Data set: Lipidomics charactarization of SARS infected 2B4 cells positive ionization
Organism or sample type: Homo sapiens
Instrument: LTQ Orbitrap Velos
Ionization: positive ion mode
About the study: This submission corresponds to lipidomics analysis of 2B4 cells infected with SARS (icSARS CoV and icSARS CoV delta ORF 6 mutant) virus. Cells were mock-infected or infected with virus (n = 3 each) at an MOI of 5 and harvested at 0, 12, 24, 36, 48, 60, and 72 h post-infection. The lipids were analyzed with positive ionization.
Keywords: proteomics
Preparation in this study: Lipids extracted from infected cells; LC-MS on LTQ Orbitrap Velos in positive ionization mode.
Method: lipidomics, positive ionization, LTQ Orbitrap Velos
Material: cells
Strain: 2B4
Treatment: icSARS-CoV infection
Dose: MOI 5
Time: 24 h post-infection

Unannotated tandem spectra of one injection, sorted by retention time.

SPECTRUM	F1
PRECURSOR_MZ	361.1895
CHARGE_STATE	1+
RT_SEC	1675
           M/Z  intensity [%]
      305.1601            100
      269.2260              7
      203.1699              5
      343.2609              4
      249.0445              2
      287.2566              2
$$$$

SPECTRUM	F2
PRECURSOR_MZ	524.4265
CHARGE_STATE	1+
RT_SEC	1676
           M/Z  intensity [%]
      270.2614            100
      506.4439             25
      507.4200              5
      271.2403              3
      281.1585              3
      485.4091              2
      505.3843              2
      468.3623              2
      184.0467              2
      486.4276              1
      288.2771              1
$$$$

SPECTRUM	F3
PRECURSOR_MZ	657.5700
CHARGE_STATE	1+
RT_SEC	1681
           M/Z  intensity [%]
      372.3091            100
      371.3062             66
      342.2963             64
      341.3028             57
      203.1376             33
      204.1270             23
      267.2463             22
      201.1142             21
      298.2463             20
      373.2787             20
      268.2430             19
      215.1282             19
      582.5659             19
      316.2394             18
      639.5566             17
      297.2430             17
      145.0319             17
      343.3598             16
$$$$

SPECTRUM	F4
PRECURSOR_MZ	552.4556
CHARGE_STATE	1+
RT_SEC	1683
           M/Z  intensity [%]
      552.4581            100
      298.3079             26
      534.4509             16
      342.2248              6
      195.1367              6
      316.3189              4
      455.2839              3
      137.1329              3
      140.8802              3
      210.8109              3
      219.8117              3
$$$$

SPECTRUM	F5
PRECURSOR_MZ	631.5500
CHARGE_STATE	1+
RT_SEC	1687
           M/Z  intensity [%]
      342.2789            100
      341.3009             70
      343.2894             40
      346.2557             12
      345.2589              8
      272.2089              8
      271.2124              7
      293.2400              7
      613.4904              6
      614.2874              5
      265.2044              5
      557.5593              4
      347.2697              3
      575.5101              3
      349.2761              3
      290.2072              3
      289.2083              3
      268.3205              3
$$$$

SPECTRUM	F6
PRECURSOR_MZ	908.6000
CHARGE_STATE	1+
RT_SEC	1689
           M/Z  intensity [%]
      648.5297            100
      890.6839             77
      879.7175             37
      283.0043             28
      891.6265             18
      873.6329             17
      650.6073             17
      626.4977             14
      628.6287             14
      647.5505             13
      848.6238             12
      849.7094             11
      712.5684             10
      852.6332             10
      653.6310              9
      835.8979              9
      876.6141              9
      872.7028              8
$$$$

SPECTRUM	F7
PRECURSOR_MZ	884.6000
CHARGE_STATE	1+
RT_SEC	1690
           M/Z  intensity [%]
      866.5936            100
      624.5881             25
      508.3892             22
      848.6342             15
      824.6148             11
      283.0508             10
      867.6096              9
      628.6731              9
      671.5232              8
      184.0628              8
      769.5492              7
      510.2160              7
      524.5158              6
      743.5763              6
      629.6338              6
      826.7204              6
      699.5637              6
      855.7120              6
$$$$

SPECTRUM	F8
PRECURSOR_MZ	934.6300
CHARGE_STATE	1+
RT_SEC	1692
           M/Z  intensity [%]
      749.3766            100
      693.3149             27
      805.4016             25
      731.4354             22
      787.5203             11
      899.5901             10
      843.5650              8
      861.4654              7
      527.3705              6
      637.2419              4
      639.4070              3
      750.0541              3
      583.4466              3
      675.4180              3
      916.6845              2
      806.2339              2
      674.5653              2
      917.7332              1
$$$$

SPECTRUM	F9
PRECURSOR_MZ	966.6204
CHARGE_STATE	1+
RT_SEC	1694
           M/Z  intensity [%]
      725.3674            100
      781.3557             94
      669.4067             57
      837.3431             16
      763.5046             16
      948.6522             16
      613.3063             14
      707.4547             10
      819.5540              9
      724.5233              7
      949.7151              5
      893.6763              5
      668.7682              4
      605.6128              4
      875.6104              4
      599.3959              3
      543.3903              3
      559.5519              2
$$$$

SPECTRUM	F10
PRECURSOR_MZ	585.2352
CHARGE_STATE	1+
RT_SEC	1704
           M/Z  intensity [%]
      568.1339            100
      211.1286             23
      339.9688             14
      529.3273              5
      566.6685              4
      298.2327              3
      297.1389              3
      270.2498              2
      528.3065              2
      325.2232              1
$$$$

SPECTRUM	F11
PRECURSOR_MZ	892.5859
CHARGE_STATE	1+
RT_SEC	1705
           M/Z  intensity [%]
      763.4191            100
      707.3204             81
      819.4514             51
      745.4302             43
      557.2518             34
      501.1893             31
      801.5291             23
      651.2802             22
      689.3932             21
      857.5941             14
      539.2925              9
      875.6873              8
      483.1757              8
      874.6091              7
      633.1968              6
      762.2715              4
      323.1293              3
      595.2922              3
$$$$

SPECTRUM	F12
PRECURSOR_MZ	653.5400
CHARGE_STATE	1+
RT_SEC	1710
           M/Z  intensity [%]
      341.2957            100
      369.2832             61
      597.3709             52
      367.2984             40
      635.4989             32
      342.2842             22
      185.0903             19
      267.2219             19
      313.2127             18
      171.0667             18
      295.2220             18
      213.1223             17
      201.1057             16
      199.0871             14
      636.4467             13
      173.0737             13
      145.0409             13
      159.0481             12
$$$$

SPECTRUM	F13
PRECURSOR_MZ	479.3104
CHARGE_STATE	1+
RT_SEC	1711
           M/Z  intensity [%]
      423.2717            100
      461.3603             15
      293.1266              8
      424.2570              6
      237.1494              3
      460.5028              3
      433.4055              2
      443.4117              2
      462.2686              2
      208.2426              2
$$$$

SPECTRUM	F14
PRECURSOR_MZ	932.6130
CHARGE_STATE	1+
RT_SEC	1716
           M/Z  intensity [%]
      914.5801            100
      915.7261             29
      821.1682             22
      736.6360             20
      876.6399             17
      287.0092             17
      886.5611             15
      878.5139             14
      923.8832             14
      848.1090             14
      803.6257             14
      640.4160             14
      288.0388             13
      742.7271             12
      747.5239             12
      888.6447             11
      604.1953             11
      449.4095             11
$$$$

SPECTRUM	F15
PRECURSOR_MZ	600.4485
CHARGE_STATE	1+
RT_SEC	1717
           M/Z  intensity [%]
      313.2539            100
      544.3615             91
      314.2113             74
      582.3698             33
      583.4695             22
      543.3643             16
      270.2941             10
      269.1911              9
      488.2740              8
      263.2422              7
      203.1041              5
      311.2773              4
      204.1729              3
      499.3919              3
      343.2434              3
      540.4379              3
      316.3466              3
      368.3507              3
$$$$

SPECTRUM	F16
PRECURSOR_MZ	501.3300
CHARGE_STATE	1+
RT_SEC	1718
           M/Z  intensity [%]
      445.2819            100
      444.3087             85
      443.3398             11
      501.3366              3
      191.1308              2
$$$$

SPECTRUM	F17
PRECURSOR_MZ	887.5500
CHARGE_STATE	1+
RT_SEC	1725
           M/Z  intensity [%]
      627.5676            100
      283.0012             92
      605.6083             41
      645.6719              8
      869.7069              4
      603.3204              3
      341.3687              3
      264.9738              3
      343.3691              2
      628.5821              2
      269.2595              1
      623.3324              1
      511.3914              1
      606.7962              1
      510.4500              1
$$$$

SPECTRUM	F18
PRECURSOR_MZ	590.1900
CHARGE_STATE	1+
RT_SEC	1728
           M/Z  intensity [%]
      573.4124            100
      572.4152             24
      530.1685              8
      571.4686              5
      449.3500              5
      534.3168              5
      515.5894              4
      442.3459              4
      270.1853              4
      533.2051              3
      307.3190              3
      447.4169              3
      555.4457              3
      265.1785              3
      581.2612              3
      316.3446              3
      531.4351              2
      252.1806              2
$$$$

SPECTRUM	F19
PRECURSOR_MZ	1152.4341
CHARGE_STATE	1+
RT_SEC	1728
           M/Z  intensity [%]
     1096.6865            100
     1134.7595             96
      286.3424             70
     1117.6003             59
     1092.8363             45
     1134.0549             36
     1135.6685             36
      747.1349             35
     1023.6118             34
     1111.1569             32
      791.7052             32
      920.8454             31
     1089.2729             29
      637.3627             29
      789.5308             27
      695.4229             27
      799.4343             26
      632.6039             26
$$$$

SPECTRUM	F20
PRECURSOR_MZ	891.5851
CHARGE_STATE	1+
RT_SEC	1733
           M/Z  intensity [%]
      631.5880            100
      873.5525             92
      706.6483             46
      862.7055             28
      874.5858             23
      831.7386             20
      845.5940             19
      539.3643             18
      505.2514             15
      607.3408             14
      611.3734             14
      856.5715             12
      835.5873             11
      507.3093             11
      819.5234              9
      855.8560              7
      629.6280              7
      790.6940              6
$$$$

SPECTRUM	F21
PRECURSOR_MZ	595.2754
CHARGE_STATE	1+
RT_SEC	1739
           M/Z  intensity [%]
      578.2508            100
      321.9773             47
      239.1664             18
      577.5954             13
      279.1106              8
      539.3150              6
      576.6003              4
      538.3374              2
      280.1130              2
      298.2573              2
      270.2443              2
      579.0183              1
      549.4437              1
      237.0512              1
      183.9846              1
      221.1432              1
$$$$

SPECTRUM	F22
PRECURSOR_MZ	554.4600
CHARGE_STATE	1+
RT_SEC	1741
           M/Z  intensity [%]
      536.5073            100
      498.4227             40
      535.5564             18
      299.2983             16
      298.3019             16
      300.3135             11
      537.4667              8
      413.2882              7
      270.2670              7
      332.2923              5
      344.2646              4
      295.1938              3
      288.2871              3
      534.4973              3
      345.2688              2
      442.3248              2
      195.1658              2
      282.2602              2
$$$$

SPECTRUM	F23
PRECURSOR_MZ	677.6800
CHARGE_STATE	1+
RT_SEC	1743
           M/Z  intensity [%]
      339.3466            100
      340.2832             60
      338.3165             49
      184.0203             11
      621.3752              9
      660.4632              8
      321.3418              5
      617.3987              5
      659.5403              5
      304.3292              3
      322.2884              3
      603.4179              3
      303.3295              3
      622.4151              2
      323.3657              2
      580.2673              2
      594.2603              2
      185.1115              2
$$$$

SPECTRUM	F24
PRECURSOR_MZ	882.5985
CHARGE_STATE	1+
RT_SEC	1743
           M/Z  intensity [%]
      864.5973            100
      622.5191             70
      795.5475             24
      283.0749             22
      623.5865             16
      621.5698             16
      683.6918             14
      865.6425             13
      572.5107             11
      184.1692              9
      598.3788              9
      627.1037              8
      697.6069              8
      627.8575              8
      784.6155              7
      782.7542              7
      607.6326              7
      838.8223              7
$$$$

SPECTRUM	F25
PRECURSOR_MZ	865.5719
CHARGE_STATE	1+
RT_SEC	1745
           M/Z  intensity [%]
      680.5928            100
      847.5929             77
      654.6622             25
      848.6071             20
      605.6235             14
      679.8167             13
      830.5885              8
      653.6990              7
      767.6859              7
      666.6301              7
      819.7362              6
      829.6948              6
      184.1224              5
      583.4144              5
      778.5660              5
      652.6891              5
      760.6522              5
      509.0788              4
$$$$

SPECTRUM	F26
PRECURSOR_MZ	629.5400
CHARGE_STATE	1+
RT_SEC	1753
           M/Z  intensity [%]
      341.2838            100
      342.2761             38
      345.2484             17
      343.2728             12
      271.1974              7
      289.2131              5
      267.2300              4
      611.4835              3
      573.3575              3
      555.5217              3
      203.1160              2
      270.2014              2
      269.1675              2
      327.2392              2
      201.1223              2
      189.1153              2
      612.3639              2
      205.1288              2
$$$$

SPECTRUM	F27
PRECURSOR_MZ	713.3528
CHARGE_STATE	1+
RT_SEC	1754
           M/Z  intensity [%]
      696.3199            100
      579.4642             76
      578.4597             32
      695.3685             22
      657.3975             14
      650.2317             10
      683.4501              9
      678.4666              6
      697.0060              5
      577.5204              5
      298.2091              3
      639.4326              3
      580.4702              3
      337.3287              2
      184.0504              2
      299.3229              2
      593.4192              2
      375.2548              2
$$$$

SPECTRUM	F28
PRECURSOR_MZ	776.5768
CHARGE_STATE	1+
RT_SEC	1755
           M/Z  intensity [%]
      758.6182            100
      591.5608             88
      184.0193             68
      577.5643             26
      592.1889              3
      184.8607              3
      759.6855              2
      742.7001              2
      776.5798              2
      496.4654              2
      419.3898              1
      504.4511              1
$$$$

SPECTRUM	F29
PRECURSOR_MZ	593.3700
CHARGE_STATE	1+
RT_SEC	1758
           M/Z  intensity [%]
      537.3159            100
      575.4709             57
      547.5247             36
      585.1774             24
      298.2197             22
      519.3004             14
      459.1576             11
      536.3451             10
      299.2646              9
      574.5044              9
      576.4296              8
      362.3461              7
      481.2300              7
      321.1880              6
      557.4521              6
      267.2036              6
      270.2474              6
      266.2491              5
$$$$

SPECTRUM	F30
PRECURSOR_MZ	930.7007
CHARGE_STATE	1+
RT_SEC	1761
           M/Z  intensity [%]
      912.7055            100
      913.6578             30
      287.0617             25
      894.6630             21
      670.6123             20
      659.3319             17
      769.6890             16
      870.6455             14
      623.9160             13
      900.6844             13
      638.5397             13
      300.1106             12
      886.7255             11
      898.0778             11
      856.6133             11
      655.3943             11
      875.3500             11
      660.1973             11
$$$$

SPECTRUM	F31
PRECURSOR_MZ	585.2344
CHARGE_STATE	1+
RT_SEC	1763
           M/Z  intensity [%]
      568.1320            100
      211.1448             20
      339.9997             14
      529.3633              8
      566.4857              4
      297.1500              3
      298.3592              3
      310.2521              2
      270.3172              1
      528.4088              1
      374.3465              1
      325.3373              1
      299.3219              1
$$$$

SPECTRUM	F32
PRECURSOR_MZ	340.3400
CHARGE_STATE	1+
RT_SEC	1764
           M/Z  intensity [%]
      322.3260            100
      304.3097             54
      323.3062             42
      305.3112             21
      255.2437              4
      241.2278              4
      269.2540              4
      283.2603              3
      227.2044              3
      321.3696              3
      303.3371              3
      213.1903              3
      199.1880              2
      323.9102              2
      284.2285              2
      185.1868              2
      198.1984              2
       97.1070              2
$$$$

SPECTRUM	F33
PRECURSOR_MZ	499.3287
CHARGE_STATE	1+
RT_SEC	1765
           M/Z  intensity [%]
      443.2674            100
      499.3298             82
      387.2051             42
      331.1433              5
$$$$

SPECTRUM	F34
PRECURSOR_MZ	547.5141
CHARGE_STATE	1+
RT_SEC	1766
           M/Z  intensity [%]
      210.1448            100
      530.4847             81
      227.1329             31
      529.5027              4
      512.4902              3
      505.3183              3
      531.1831              3
      209.1971              2
      513.4844              2
      227.7511              2
$$$$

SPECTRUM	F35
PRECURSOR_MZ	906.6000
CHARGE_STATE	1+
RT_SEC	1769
           M/Z  intensity [%]
      888.7080            100
      646.5374             61
      889.6697             33
      877.5078             15
      870.6077             14
      897.4388             13
      846.7466             11
      591.5616             10
      850.4590             10
      765.6849             10
      282.9634             10
      606.5288              9
      860.5026              9
      605.1541              8
      894.9567              8
      721.5218              8
      367.2531              8
      309.3517              8
$$$$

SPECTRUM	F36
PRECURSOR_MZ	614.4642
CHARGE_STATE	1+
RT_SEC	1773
           M/Z  intensity [%]
      597.4144            100
      327.2574             55
      596.5178             43
      558.3986             30
      328.2998             22
      595.7889             20
      579.4867             20
      269.2137             19
      481.3628             14
      270.2393             12
      513.4445             10
      557.6842              8
      540.4008              7
      578.6076              5
      275.1725              5
      203.1830              5
      288.2973              5
      551.4179              5
$$$$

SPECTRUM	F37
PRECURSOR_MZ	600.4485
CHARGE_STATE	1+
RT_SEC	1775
           M/Z  intensity [%]
      313.2688            100
      314.3184             68
      582.4028             29
      513.3832             22
      583.3866             16
      544.4481             13
      269.3373              7
      270.3143              5
      316.3110              5
      456.8495              4
      543.6403              4
      311.3309              3
      594.0709              3
      565.6182              3
      343.3508              3
      367.3694              3
      203.1874              3
      341.3481              3
$$$$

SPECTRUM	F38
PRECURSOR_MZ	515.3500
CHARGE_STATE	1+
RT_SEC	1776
           M/Z  intensity [%]
      458.3185            100
      459.2530             69
      457.3902             13
      459.9807              3
$$$$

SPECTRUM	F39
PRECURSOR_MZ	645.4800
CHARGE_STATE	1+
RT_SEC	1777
           M/Z  intensity [%]
      627.5484            100
      132.0761             77
      589.4783             33
      133.0766             32
      628.4702             27
      341.3023             25
      184.0392             16
      609.5217             15
      626.8564             13
      287.2361             12
      585.6150             10
      475.3558             10
      637.1486              9
      233.0473              9
      586.5047              9
      360.2842              8
      571.5612              8
      615.4196              8
$$$$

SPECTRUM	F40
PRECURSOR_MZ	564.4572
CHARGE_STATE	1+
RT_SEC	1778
           M/Z  intensity [%]
      270.2473            100
      546.4474             32
      508.4197             25
      265.0964              8
      423.3669              5
      332.3112              4
      316.2788              4
      547.4866              3
      321.2194              3
      271.2607              3
      221.0534              2
      288.2736              2
      392.2693              1
      509.3166              1
      354.3485              1
      254.2244              1
$$$$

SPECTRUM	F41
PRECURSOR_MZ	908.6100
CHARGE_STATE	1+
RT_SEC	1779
           M/Z  intensity [%]
      648.4826            100
      890.6750             25
      650.5982             20
      283.0055             16
      873.9305             14
      891.7136             14
      852.6414             13
      626.6345             11
      847.7689              9
      879.5122              9
      647.5659              9
      872.9696              8
      591.5907              6
      287.0508              6
      570.2878              5
      712.5689              5
      649.5822              5
      709.6246              5
$$$$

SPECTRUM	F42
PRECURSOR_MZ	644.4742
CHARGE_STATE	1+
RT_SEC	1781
           M/Z  intensity [%]
      132.0493            100
      626.5054             34
      627.4153             30
      341.2368             23
      355.3020             22
      359.2548             19
      285.2181             11
      625.4772             10
      585.5317              9
      356.3061              9
      267.1497              6
      609.5470              6
      191.1570              6
      184.1060              6
      588.4368              6
      303.2018              5
      587.5124              4
      608.6672              4
$$$$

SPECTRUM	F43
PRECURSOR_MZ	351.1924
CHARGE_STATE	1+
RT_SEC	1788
           M/Z  intensity [%]
      295.1175            100
      281.1402             38
      333.2049             30
      225.0887             10
      239.1068              7
      335.2514              4
      334.2679              3
      121.0754              2
      307.1972              2
      315.3086              2
      293.2164              2
      296.0371              2
      323.3280              2
      251.1702              2
      277.1107              2
      305.2637              2
      309.1680              1
      267.1499              1
$$$$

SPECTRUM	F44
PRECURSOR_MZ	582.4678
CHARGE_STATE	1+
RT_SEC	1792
           M/Z  intensity [%]
      372.2943            100
      373.3148             71
      564.4882             65
      298.2831             65
      316.2942             59
      526.2780             10
      565.4131              9
      299.2888              6
      456.4328              5
      311.1798              4
      342.3504              4
      354.2569              4
      527.2707              3
      317.3529              3
      374.3827              3
      295.1466              2
      270.2495              2
$$$$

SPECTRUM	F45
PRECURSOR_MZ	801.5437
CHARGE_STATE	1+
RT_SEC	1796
           M/Z  intensity [%]
      219.1475            100
      784.5540             32
      783.7410             21
      184.0256             13
      728.4019              9
      782.6314              7
      203.1057              6
      616.3590              5
      620.4792              4
      560.1714              4
      580.4022              4
      621.4726              3
      581.4109              3
      765.6518              2
      672.3469              2
      504.1641              2
      184.9572              1
      606.5585              1
$$$$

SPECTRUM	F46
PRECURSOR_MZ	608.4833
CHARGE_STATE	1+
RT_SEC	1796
           M/Z  intensity [%]
      298.2518            100
      590.4887             25
      552.3542              6
      337.1449              6
      299.1921              5
      266.1916              4
      591.4484              4
      265.1681              3
      267.1786              3
      268.2000              2
      237.0739              2
      281.1018              2
      551.5272              1
      575.4741              1
      533.5812              1
      548.4922              1
$$$$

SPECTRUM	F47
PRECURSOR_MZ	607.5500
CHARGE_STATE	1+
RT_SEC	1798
           M/Z  intensity [%]
      298.2783            100
      551.3547             33
      590.4973             30
      265.2055             27
      266.2229             27
      267.2284             19
      268.2453             13
      589.5402             11
      322.2703              9
      532.5325              8
      342.3453              6
      248.2134              6
      547.4793              6
      247.2313              6
      337.1578              6
      533.5448              5
      321.2346              5
      561.5530              4
$$$$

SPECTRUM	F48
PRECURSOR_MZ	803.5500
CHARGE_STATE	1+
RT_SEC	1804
           M/Z  intensity [%]
      219.1146            100
      785.6379             96
      604.5591             78
      220.1027             78
      786.5374             68
      618.5717             40
      183.9966             33
      221.0873             22
      603.5623             12
      730.4862             12
      339.2527             11
      649.5328              9
      729.5931              8
      784.6570              7
      385.3602              7
      203.1121              7
      617.4920              7
      204.0645              6
$$$$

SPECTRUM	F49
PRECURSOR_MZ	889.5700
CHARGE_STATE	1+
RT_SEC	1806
           M/Z  intensity [%]
      629.5714            100
      871.6245             40
      505.3094             28
      628.6040             21
      283.0424             20
      872.5861             11
      627.5751              9
      607.5848              9
      860.5859              7
      283.9482              7
      845.5726              5
      605.4788              5
      853.7749              4
      341.3105              4
      285.0105              4
      704.6942              3
      565.3170              3
      833.5325              3
$$$$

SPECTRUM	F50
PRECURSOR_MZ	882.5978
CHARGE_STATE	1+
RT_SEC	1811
           M/Z  intensity [%]
      622.5347            100
      864.7589             97
      621.5815             30
      865.6564             23
      283.0750             23
      864.1317             22
      795.5335             21
      623.6215             15
      544.2894             14
      784.4896             14
      846.6290             13
      627.6546             12
      184.1201             11
      824.7188              8
      741.6436              8
      839.5812              8
      823.7228              7
      794.8383              7
$$$$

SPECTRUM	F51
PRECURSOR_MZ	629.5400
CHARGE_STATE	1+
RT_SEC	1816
           M/Z  intensity [%]
      341.2678            100
      342.2612             42
      345.2415             25
      343.2737             20
      271.1912              9
      289.1970              7
      267.2082              5
      611.4124              4
      573.4019              4
      555.5156              3
      203.1122              3
      175.0910              3
      270.1720              3
      327.2528              2
      163.0643              2
      269.1617              2
      201.0545              2
      189.0670              2
$$$$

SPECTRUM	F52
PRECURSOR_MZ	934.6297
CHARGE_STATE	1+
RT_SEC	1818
           M/Z  intensity [%]
      749.4111            100
      674.5621             52
      805.2823             38
      916.6949             23
      693.4501             21
      899.4778             18
      731.4747             13
      917.6276             11
      861.5776             11
      673.6257             10
      787.4987             10
      527.3671              9
      283.0511              9
      652.5640              8
      843.7042              7
      675.4880              5
      637.6898              5
      692.5494              5
$$$$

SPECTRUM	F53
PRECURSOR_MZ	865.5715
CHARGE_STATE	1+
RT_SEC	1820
           M/Z  intensity [%]
      680.6080            100
      847.6208             35
      654.6534             17
      848.5684             11
      778.4841             11
      679.6392             10
      605.6804              7
      830.7090              7
      505.3375              7
      606.7537              5
      764.5059              5
      473.5074              4
      653.7277              4
      583.4944              4
      666.7564              4
      184.0926              4
      491.5155              3
      805.6578              3
$$$$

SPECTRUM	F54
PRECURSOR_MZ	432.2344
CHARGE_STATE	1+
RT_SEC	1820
           M/Z  intensity [%]
      312.2951            100
      311.2919             32
      313.2982             21
      299.3101              3
      249.0653              3
      305.1276              3
       98.9831              3
      219.1725              2
      414.0775              2
      376.1926              1
      375.1978              1
      306.1299              1
      137.1323              1
      385.3062              1
$$$$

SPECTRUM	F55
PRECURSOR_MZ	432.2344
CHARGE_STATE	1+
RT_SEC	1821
           M/Z  intensity [%]
      312.2763            100
      415.1993             35
      311.2832             26
      313.2638             21
      414.2672             16
      320.9271              9
      376.3296              9
      322.9049              8
      413.3573              7
      375.2912              5
      305.1296              4
      397.3214              3
      306.3006              3
      344.0425              3
      396.3681              2
      219.1122              2
      318.9372              2
      343.0773              2
$$$$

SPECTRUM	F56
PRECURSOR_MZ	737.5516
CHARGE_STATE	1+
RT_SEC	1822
           M/Z  intensity [%]
      184.0466            100
      719.5486             46
      681.4007             29
      720.5647             25
      263.2497             24
      185.0298             17
      497.4003             14
      552.5799             11
      596.5370             11
      496.3766             11
      661.4408             11
      639.6152             10
      601.6262              9
      475.3023              9
      702.4484              8
      483.3865              7
      510.4872              6
      578.5224              6
$$$$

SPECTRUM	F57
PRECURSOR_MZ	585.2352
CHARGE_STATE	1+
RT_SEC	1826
           M/Z  intensity [%]
      568.1030            100
      211.1620             20
      339.9705             12
      529.4146             10
      566.5507              8
      298.2605              4
      299.3186              2
      297.1712              2
      279.2932              2
      528.5181              2
      270.3009              2
      473.3052              1
      269.2859              1
      325.3032              1
      323.2016              1
      549.5446              1
$$$$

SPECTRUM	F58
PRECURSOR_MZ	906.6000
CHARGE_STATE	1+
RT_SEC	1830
           M/Z  intensity [%]
      646.5076            100
      888.6578             52
      889.7449             24
      846.5360             19
      553.4020             18
      645.5462             15
      834.4213             14
      821.6754             14
      877.7607             13
      609.5220             12
      606.6048             10
      184.0556             10
      707.6038              9
      885.1221              9
      870.6259              9
      819.6851              9
      284.2207              8
      611.5672              8
$$$$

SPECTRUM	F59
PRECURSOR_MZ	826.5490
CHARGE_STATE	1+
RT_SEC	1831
           M/Z  intensity [%]
      184.0718            100
      341.3019             20
      627.5288             12
      222.0119             11
      102.0542              5
       95.0848              4
      185.0751              4
      605.5443              4
      203.1777              3
      119.0844              3
      133.1001              2
      124.0356              2
      109.1001              2
      120.9652              2
      124.9988              2
      121.1005              2
      123.1156              1
       91.0537              1
$$$$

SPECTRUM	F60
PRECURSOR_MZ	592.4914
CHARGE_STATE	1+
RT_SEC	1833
           M/Z  intensity [%]
      298.3039            100
      574.5132             38
      321.2032             20
      575.3406              5
      265.1916              3
      536.3851              2
      299.3642              2
      382.2828              1
      316.3369              1
$$$$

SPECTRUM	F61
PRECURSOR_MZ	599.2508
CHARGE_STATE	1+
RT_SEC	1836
           M/Z  intensity [%]
      582.1335            100
      313.2393             31
      225.1417             31
      339.9558             16
      543.3256              5
      269.2610              2
      580.3925              2
      542.3705              1
$$$$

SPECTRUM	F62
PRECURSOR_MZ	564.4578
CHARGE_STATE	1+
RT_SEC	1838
           M/Z  intensity [%]
      270.2383            100
      508.4132             42
      546.4650             22
      528.3419             11
      265.1201             10
      316.2953              5
      321.1537              3
      547.3432              2
      221.0533              2
      458.2384              2
      332.3279              2
      271.2908              1
      288.2346              1
      507.3194              1
      423.4441              1
$$$$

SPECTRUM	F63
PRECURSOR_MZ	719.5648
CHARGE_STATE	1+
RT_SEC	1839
           M/Z  intensity [%]
      701.5771            100
      184.0096             92
      465.3384             26
      463.3224              7
      185.0053              4
      380.2699              3
      578.5655              3
      381.2813              2
      702.6100              2
      362.3336              2
      593.4821              2
      663.4412              2
      683.4518              1
      363.2686              1
$$$$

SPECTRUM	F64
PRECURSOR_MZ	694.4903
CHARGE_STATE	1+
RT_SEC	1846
           M/Z  intensity [%]
      184.0716            100
      551.3264             14
      185.0756             11
      607.3898              8
      268.0895              7
      145.0077              7
      667.2182              7
      530.2250              7
      495.2570              6
      181.9410              6
      105.0747              6
      157.0771              6
      117.8523              6
      101.8858              5
$$$$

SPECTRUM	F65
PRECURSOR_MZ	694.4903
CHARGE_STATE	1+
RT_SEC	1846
           M/Z  intensity [%]
      607.4062            100
      638.4385             27
      676.4980             24
      337.3376             15
      184.0140             15
      514.4589              6
      319.2634              6
      677.5558              4
      184.9810              4
      582.4453              3
      637.4877              3
      666.5847              3
      659.6248              3
      309.3214              3
      532.4814              3
      621.5450              2
      560.4780              2
      553.5021              2
$$$$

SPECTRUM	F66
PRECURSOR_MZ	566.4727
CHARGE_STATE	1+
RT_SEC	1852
           M/Z  intensity [%]
      548.4948            100
      298.2869             89
      316.3095             17
      549.4789             16
      295.1795             14
      510.4113             12
      356.3199              7
      530.3930              5
      271.2411              5
      270.3118              5
      272.2693              5
      440.3192              3
      528.3934              3
      511.3297              3
      332.4055              2
$$$$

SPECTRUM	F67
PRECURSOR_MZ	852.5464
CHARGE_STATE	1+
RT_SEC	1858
           M/Z  intensity [%]
      653.5665            100
      834.6234             81
      183.9922             73
      667.6497             21
      833.6772              9
      578.5283              8
      835.6434              6
      552.6265              5
      579.5560              5
      577.4981              5
      816.7942              4
      818.6464              4
      711.5482              4
      793.6462              4
      184.9612              4
      817.6141              3
      634.5256              3
      551.6175              3
$$$$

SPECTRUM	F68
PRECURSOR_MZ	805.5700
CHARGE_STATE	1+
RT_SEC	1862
           M/Z  intensity [%]
      184.0718            100
      606.5488             29
      185.0757             12
       95.0847              4
      605.5425              3
      102.0541              3
      339.2861              3
       97.1001              3
      109.1002              3
      266.2525              2
      341.2999              2
      135.1163              1
      281.1735              1
      121.0996              1
      265.2514              1
      498.3280              1
$$$$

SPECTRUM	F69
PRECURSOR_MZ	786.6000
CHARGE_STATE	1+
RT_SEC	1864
           M/Z  intensity [%]
      183.9965            100
      768.5793             57
      601.5272             33
      727.5640              9
      632.6365              6
      769.5833              5
      522.3490              5
      645.5366              5
      184.8694              3
      629.6439              3
      520.4005              2
      504.3961              2
      395.3356              2
      392.3363              2
      649.5668              2
      751.5400              2
      475.3534              2
      750.3926              2
$$$$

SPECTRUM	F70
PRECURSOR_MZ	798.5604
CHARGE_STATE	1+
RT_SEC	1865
           M/Z  intensity [%]
      780.6157            100
      613.5988             26
      184.0340             14
      459.2552             10
      460.2573             10
      599.5399              7
      496.3706              6
      781.6249              4
      711.5181              3
      627.6091              3
      739.5776              2
      657.6442              2
      762.6509              2
      697.6377              2
      184.9087              1
      630.6232              1
      591.5395              1
      700.6514              1
$$$$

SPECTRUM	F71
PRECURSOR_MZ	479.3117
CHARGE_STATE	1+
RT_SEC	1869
           M/Z  intensity [%]
      479.3120            100
      367.1868             47
      423.1682             35
      367.1056             29
      423.2522              9
      226.2512              4
       95.0848              2
      287.1365              2
      267.1735              2
      236.1703              2
      349.1781              2
      419.2544              2
      109.1000              1
      235.1676              1
      363.2098              1
      163.0151              1
      123.1169              1
      121.1009              1
$$$$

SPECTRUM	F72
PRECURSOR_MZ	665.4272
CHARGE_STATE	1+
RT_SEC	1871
           M/Z  intensity [%]
      647.4042            100
      609.3438             56
      591.3835             11
      443.2646              6
      499.3007              5
      648.1767              5
      553.3154              4
      610.0121              3
$$$$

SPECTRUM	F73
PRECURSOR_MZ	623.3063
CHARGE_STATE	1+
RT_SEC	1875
           M/Z  intensity [%]
      567.3295            100
      606.1938             50
      267.2021             26
      321.9667             13
      511.2708              9
      566.6903              4
      568.0143              4
      356.9857              2
      604.7163              2
      184.0216              1
      249.1888              1
      606.8284              1
$$$$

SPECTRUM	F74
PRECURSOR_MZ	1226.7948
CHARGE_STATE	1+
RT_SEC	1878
           M/Z  intensity [%]
      221.1154            100
      875.5224             33
      543.2891             25
      819.4585             24
      747.4009             22
      803.4663             22
      691.3383             22
      219.1714             16
      599.3572             15
      859.5243             13
      259.1641              9
      415.1728              9
     1045.7365              6
      529.7139              6
      416.6735              5
      366.8999              5
      262.3169              4
$$$$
